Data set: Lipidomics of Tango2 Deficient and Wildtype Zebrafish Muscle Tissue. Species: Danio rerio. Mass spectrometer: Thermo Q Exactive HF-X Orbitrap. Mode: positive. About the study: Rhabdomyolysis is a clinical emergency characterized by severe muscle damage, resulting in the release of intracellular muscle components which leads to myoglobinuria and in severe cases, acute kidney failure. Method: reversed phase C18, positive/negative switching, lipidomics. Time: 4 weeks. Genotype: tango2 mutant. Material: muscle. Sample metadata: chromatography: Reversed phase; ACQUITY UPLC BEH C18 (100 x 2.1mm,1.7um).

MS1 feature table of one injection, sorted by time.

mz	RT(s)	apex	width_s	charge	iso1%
882.659	676	4.8e7	8	1	55
687.556	676	2.1e7	5	1	45
611.542	676	2.1e7	9	1	47
311.258	676	2.1e7	8	1	21
766.573	676	1.4e7	8	1	58
916.680	676	1.4e7	8	1	58
1297.837	676	5.9e6	5	-	-
735.656	676	4.8e6	8	-	-
1504.115	676	4.8e6	5	-	-
754.537	676	3.6e6	5	-	-
625.556	676	3.1e6	10	-	-
1486.118	676	2.6e6	8	-	-
296.295	676	2.4e6	23	-	-
705.528	676	2.3e6	6	-	-
686.627	676	2.1e6	8	-	-
702.544	678	4.4e7	8	1	44
758.608	678	3.5e7	8	1	44
801.583	678	1.1e7	5	-	-
780.553	678	6.4e6	17	-	-
561.525	678	6.1e6	8	-	-
724.527	678	4.0e6	7	-	-
940.679	678	3.9e6	6	-	-
985.885	678	3.4e6	32	-	-
677.512	679	1.4e7	5	1	43
672.557	679	1.3e7	7	-	-
655.530	679	1.2e7	7	1	43
809.655	679	9.4e6	8	-	-
846.600	679	8.8e6	7	1	42
792.670	679	7.3e6	8	-	-
598.578	679	6.5e6	7	-	-
693.487	679	4.1e6	10	-	-
600.523	679	3.8e6	7	-	-
439.379	679	3.1e6	8	-	-
645.629	679	2.9e6	22	-	-
637.522	679	2.2e6	12	-	-
615.497	680	3.1e7	9	1	40
641.512	680	2.8e7	5	1	44
843.695	680	9.8e6	7	-	-
838.560	680	9.8e6	60	-	-
657.486	680	6.7e6	5	-	-
848.656	680	6.6e6	7	-	-
792.591	680	6.4e6	35	1	43
631.470	680	5.8e6	8	1	37
942.694	680	5.1e6	5	-	-
778.632	680	4.4e6	5	-	-
714.543	680	4.3e6	9	1	70
702.623	680	3.2e6	26	-	-
1206.336	680	3.2e6	35	-	-
826.633	682	4.9e7	22	1	50
820.586	682	4.4e7	7	1	56
734.607	682	3.9e7	7	1	42
313.274	682	3.3e7	16	1	20
636.557	682	3.3e7	7	-	-
610.541	682	2.8e7	10	-	-
679.568	682	2.0e7	8	1	56
619.529	682	1.6e7	8	-	-
966.697	682	9.4e6	7	1	60
781.595	682	5.7e6	7	-	-
852.586	682	5.2e6	7	-	-
1542.176	682	4.1e6	9	-	-
613.555	682	3.9e6	18	-	-
648.559	682	3.8e6	12	-	-
593.515	682	3.6e6	9	-	-
783.639	683	4.0e7	7	1	39
1548.196	683	3.1e7	8	1	77
655.567	683	1.8e7	8	-	-
795.630	683	1.6e7	12	-	-
1522.187	683	1.5e7	9	1	91
1536.200	683	1.4e7	8	1	66
656.569	683	1.3e7	5	1	27
800.553	683	9.9e6	12	-	-
768.609	683	9.6e6	9	1	54
617.550	683	9.3e6	16	1	40
1585.206	683	9.3e6	5	-	-
1546.179	683	8.2e6	8	-	-
1608.199	683	6.6e6	5	1	90
1520.169	683	5.0e6	9	-	-
1652.256	683	4.3e6	5	-	-
1490.152	683	4.2e6	8	-	-
263.237	683	4.2e6	5	-	-
1569.190	683	3.3e6	10	1	122
725.512	683	2.8e6	12	-	-
1572.190	684	1.8e7	8	1	58
1562.212	684	1.8e7	9	1	77
728.561	684	1.4e7	16	1	58
1610.244	684	1.2e7	8	1	88
1588.225	684	1.2e7	7	1	74
218.860	684	1.1e7	8	-	-
1556.228	684	1.1e7	6	1	70
1626.246	684	9.0e6	5	-	-
1534.206	684	5.2e6	9	-	-
1561.217	684	5.1e6	8	-	-
846.673	684	2.4e6	6	-	-
1651.447	684	2.0e6	65	-	-
506.361	684	2.0e6	6	-	-
1598.212	686	2.2e7	6	1	102
643.531	686	1.8e7	8	1	45
1573.266	686	1.7e7	8	1	92
1628.263	686	1.6e7	8	1	103
661.560	686	1.0e7	9	-	-
